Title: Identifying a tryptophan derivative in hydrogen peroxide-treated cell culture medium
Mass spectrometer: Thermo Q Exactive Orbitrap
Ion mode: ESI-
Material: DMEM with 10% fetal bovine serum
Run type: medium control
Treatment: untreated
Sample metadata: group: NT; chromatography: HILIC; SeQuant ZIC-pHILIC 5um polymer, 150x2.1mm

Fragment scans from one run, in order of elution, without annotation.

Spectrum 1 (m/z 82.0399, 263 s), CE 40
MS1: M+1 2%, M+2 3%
54.0071 -- 84
70.2161 -- 95
72.6401 -- 100
73.3743 -- 85

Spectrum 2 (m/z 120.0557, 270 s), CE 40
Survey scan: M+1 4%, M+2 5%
56.5679 -- 26
68.2456 -- 26
98.9746 -- 23
100.5667 -- 28
108.8984 -- 29
120.0553 -- 100

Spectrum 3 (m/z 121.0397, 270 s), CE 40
54.7440 -- 86
61.9281 -- 98
71.2571 -- 89
94.5154 -- 100

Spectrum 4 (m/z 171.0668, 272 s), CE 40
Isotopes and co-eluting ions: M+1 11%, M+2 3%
52.5962 -- 45
54.3073 -- 51
83.0368 -- 49
88.3486 -- 52
108.8529 -- 44
140.1884 -- 53
165.7371 -- 49
171.0668 -- 100

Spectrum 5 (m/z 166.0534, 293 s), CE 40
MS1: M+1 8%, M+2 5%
79.9563 -- 67
133.8857 -- 9
141.9855 -- 8
166.0532 -- 100

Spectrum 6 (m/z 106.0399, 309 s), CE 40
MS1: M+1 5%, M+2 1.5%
52.6426 -- 3
64.0180 -- 17
64.5058 -- 3
65.0133 -- 21
68.1437 -- 3
71.4320 -- 4
72.8288 -- 3
106.0400 -- 100

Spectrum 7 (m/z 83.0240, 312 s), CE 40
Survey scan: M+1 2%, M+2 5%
58.5990 -- 34
71.3882 -- 36
83.0238 -- 100

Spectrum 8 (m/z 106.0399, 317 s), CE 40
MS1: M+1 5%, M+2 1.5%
59.3589 -- 3
65.0134 -- 100
66.0085 -- 9
67.3795 -- 3
74.1261 -- 4
88.3006 -- 3
88.3842 -- 4

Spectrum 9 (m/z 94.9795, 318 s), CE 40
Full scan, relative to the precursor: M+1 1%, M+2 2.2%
59.0501 -- 3
64.6295 -- 3
76.9689 -- 100
94.9795 -- 46

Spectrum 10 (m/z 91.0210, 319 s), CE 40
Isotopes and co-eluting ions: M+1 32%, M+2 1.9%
50.0024 -- 12
59.9661 -- 27
64.9915 -- 9
74.9896 -- 100
75.9607 -- 9
91.0210 -- 18

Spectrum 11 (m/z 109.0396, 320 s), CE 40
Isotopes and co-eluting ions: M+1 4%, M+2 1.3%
67.0289 -- 100
82.0286 -- 23
103.0460 -- 17
104.1251 -- 22
109.0395 -- 32

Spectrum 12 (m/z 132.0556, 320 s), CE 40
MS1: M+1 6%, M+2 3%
59.6206 -- 48
67.0290 -- 100
71.5862 -- 48
75.4903 -- 46
79.9698 -- 43
80.4826 -- 44
82.5116 -- 45
87.7534 -- 52
91.0289 -- 69
100.5408 -- 55
100.5924 -- 45

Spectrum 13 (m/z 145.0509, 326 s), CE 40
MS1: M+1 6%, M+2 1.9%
65.9400 -- 51
83.1159 -- 46
118.0399 -- 100
125.1615 -- 49

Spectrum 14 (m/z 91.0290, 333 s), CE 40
50.0024 -- 19
59.9661 -- 11
74.9896 -- 100
75.9609 -- 14
87.9399 -- 8
91.0289 -- 23

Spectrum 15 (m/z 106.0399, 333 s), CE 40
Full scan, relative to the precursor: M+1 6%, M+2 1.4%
55.0592 -- 2
63.0276 -- 2
65.0133 -- 100
66.0087 -- 9
67.9833 -- 3

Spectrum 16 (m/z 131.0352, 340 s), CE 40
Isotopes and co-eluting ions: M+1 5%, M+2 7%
62.9047 -- 29
65.0131 -- 37
66.8883 -- 36
89.0131 -- 53
131.0349 -- 100

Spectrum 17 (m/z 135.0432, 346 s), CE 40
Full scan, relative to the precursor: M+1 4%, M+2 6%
73.9582 -- 8
92.0244 -- 10
107.0351 -- 12
108.0323 -- 18
135.0430 -- 100

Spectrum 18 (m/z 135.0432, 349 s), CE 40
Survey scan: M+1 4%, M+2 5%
57.9700 -- 39
62.3592 -- 39
64.9586 -- 36
88.3864 -- 43
108.0322 -- 100

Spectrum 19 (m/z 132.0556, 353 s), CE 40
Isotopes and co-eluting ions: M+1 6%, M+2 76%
56.5667 -- 47
59.8298 -- 39
68.4013 -- 42
92.0242 -- 39
107.0352 -- 100
119.4029 -- 36

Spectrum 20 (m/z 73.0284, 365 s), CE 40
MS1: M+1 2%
65.2638 -- 100

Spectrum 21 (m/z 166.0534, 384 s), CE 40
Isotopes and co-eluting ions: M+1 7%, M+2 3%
61.0541 -- 11
79.9562 -- 71
166.0536 -- 100

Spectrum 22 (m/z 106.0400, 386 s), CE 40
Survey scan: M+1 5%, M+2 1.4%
54.0748 -- 4
64.0180 -- 22
65.0132 -- 23
106.0400 -- 100

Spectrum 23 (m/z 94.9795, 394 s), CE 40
76.9689 -- 100
94.9795 -- 55

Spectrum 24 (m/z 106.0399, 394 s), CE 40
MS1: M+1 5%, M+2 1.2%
50.1459 -- 7
56.2508 -- 7
59.6325 -- 7
59.8874 -- 7
62.6767 -- 7
65.0133 -- 100
66.0086 -- 12
69.5882 -- 7
76.2391 -- 7

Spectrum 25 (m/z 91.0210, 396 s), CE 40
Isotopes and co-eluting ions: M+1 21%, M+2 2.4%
59.9660 -- 24
74.9896 -- 100
75.9611 -- 14

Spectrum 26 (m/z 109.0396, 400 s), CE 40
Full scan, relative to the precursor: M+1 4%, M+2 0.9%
66.8929 -- 34
67.0290 -- 100
69.0343 -- 27
109.0393 -- 50

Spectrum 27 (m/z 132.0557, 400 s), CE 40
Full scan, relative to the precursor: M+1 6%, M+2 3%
67.2058 -- 82
79.3676 -- 65
79.8196 -- 71
91.0287 -- 100
97.1118 -- 79
113.4338 -- 70
113.4961 -- 83
121.1902 -- 66

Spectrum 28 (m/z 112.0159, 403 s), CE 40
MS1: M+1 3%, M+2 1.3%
56.5674 -- 74
57.6035 -- 67
112.0163 -- 100

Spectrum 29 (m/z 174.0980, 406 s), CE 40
53.0820 -- 9
75.0118 -- 20
133.8911 -- 11
156.0745 -- 100
174.0983 -- 73

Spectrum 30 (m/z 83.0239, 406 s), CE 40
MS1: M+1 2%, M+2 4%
50.7029 -- 38
83.0238 -- 100

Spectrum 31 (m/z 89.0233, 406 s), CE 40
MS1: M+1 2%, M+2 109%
54.4805 -- 48
57.5706 -- 45
59.1325 -- 47
82.8583 -- 49
89.0232 -- 100

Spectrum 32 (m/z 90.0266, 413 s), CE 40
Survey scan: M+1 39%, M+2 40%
79.3630 -- 43
88.3852 -- 56
90.0265 -- 100

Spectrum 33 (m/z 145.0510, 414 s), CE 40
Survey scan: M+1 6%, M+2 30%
59.9208 -- 86
77.3405 -- 94
79.6049 -- 82
100.5651 -- 100
110.4872 -- 92
126.2692 -- 84

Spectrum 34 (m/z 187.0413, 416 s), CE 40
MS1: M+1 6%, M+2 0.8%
69.7416 -- 3
100.5661 -- 4
103.2467 -- 4
115.0199 -- 46
147.4722 -- 3
187.0412 -- 100

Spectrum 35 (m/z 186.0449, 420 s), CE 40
52.1231 -- 11
52.1311 -- 10
55.4715 -- 9
55.7291 -- 10
56.5674 -- 14
64.7601 -- 11
80.3624 -- 12
114.0235 -- 37
120.2614 -- 11
121.0514 -- 10
127.4444 -- 10
186.0452 -- 100

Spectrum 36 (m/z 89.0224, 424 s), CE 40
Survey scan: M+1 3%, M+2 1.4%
64.9811 -- 6
65.9626 -- 6
74.7439 -- 7
89.0234 -- 100

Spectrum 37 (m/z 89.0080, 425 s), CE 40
53.0804 -- 76
62.1003 -- 100

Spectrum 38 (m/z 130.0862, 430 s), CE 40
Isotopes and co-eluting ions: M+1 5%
50.6540 -- 8
51.2901 -- 8
52.1083 -- 8
82.9924 -- 8
100.5629 -- 9
123.2848 -- 8
130.0863 -- 100

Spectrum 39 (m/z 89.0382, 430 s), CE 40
58.9665 -- 65
71.0126 -- 100
72.6815 -- 85
73.8584 -- 74

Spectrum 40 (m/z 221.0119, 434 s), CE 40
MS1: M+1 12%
133.8705 -- 29
155.1133 -- 30
177.2284 -- 28
187.0056 -- 35
219.1640 -- 58
219.1898 -- 100

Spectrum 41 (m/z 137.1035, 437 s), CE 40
62.6799 -- 14
78.2925 -- 19
112.9554 -- 16
115.4430 -- 15
131.4886 -- 15
137.1032 -- 100

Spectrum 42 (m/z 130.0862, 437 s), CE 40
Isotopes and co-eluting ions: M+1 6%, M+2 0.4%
52.3450 -- 86
62.6346 -- 85
66.9114 -- 88
113.7920 -- 100

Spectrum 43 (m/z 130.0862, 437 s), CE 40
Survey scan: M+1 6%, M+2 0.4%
53.2797 -- 99
56.7037 -- 100
71.9811 -- 83
107.2972 -- 85

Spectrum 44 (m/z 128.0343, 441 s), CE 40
56.8111 -- 24
88.3880 -- 24
100.5644 -- 25
101.4193 -- 22
102.6540 -- 22
115.4433 -- 32
128.0344 -- 100

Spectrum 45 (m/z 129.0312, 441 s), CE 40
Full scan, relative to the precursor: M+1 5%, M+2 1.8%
55.1644 -- 4
67.7012 -- 3
68.6103 -- 3
70.0056 -- 3
108.4065 -- 4
129.0313 -- 100

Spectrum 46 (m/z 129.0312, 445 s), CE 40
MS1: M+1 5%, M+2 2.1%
53.4454 -- 80
65.3752 -- 88
78.2943 -- 89
115.4424 -- 100

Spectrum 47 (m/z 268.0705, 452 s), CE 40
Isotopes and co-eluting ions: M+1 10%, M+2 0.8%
51.3669 -- 25
57.1941 -- 25
61.8633 -- 26
72.4269 -- 26
88.3864 -- 30
215.3108 -- 29
217.9655 -- 89
217.9931 -- 100
238.6907 -- 28

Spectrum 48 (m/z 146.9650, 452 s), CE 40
58.6479 -- 11
61.9872 -- 100
62.6790 -- 14
63.5094 -- 12
65.9568 -- 10
123.2011 -- 10
133.9019 -- 10

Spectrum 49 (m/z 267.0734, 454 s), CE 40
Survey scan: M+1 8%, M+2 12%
76.9732 -- 15
100.0413 -- 16
162.0042 -- 17
187.0012 -- 18
216.2385 -- 19
218.0059 -- 100
226.2710 -- 19

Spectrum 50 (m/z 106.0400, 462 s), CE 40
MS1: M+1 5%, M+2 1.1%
62.6800 -- 11
64.0180 -- 25
65.0133 -- 30
80.7920 -- 8
93.7195 -- 9
106.0400 -- 100

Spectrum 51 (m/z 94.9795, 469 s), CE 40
76.9689 -- 100
94.9795 -- 47
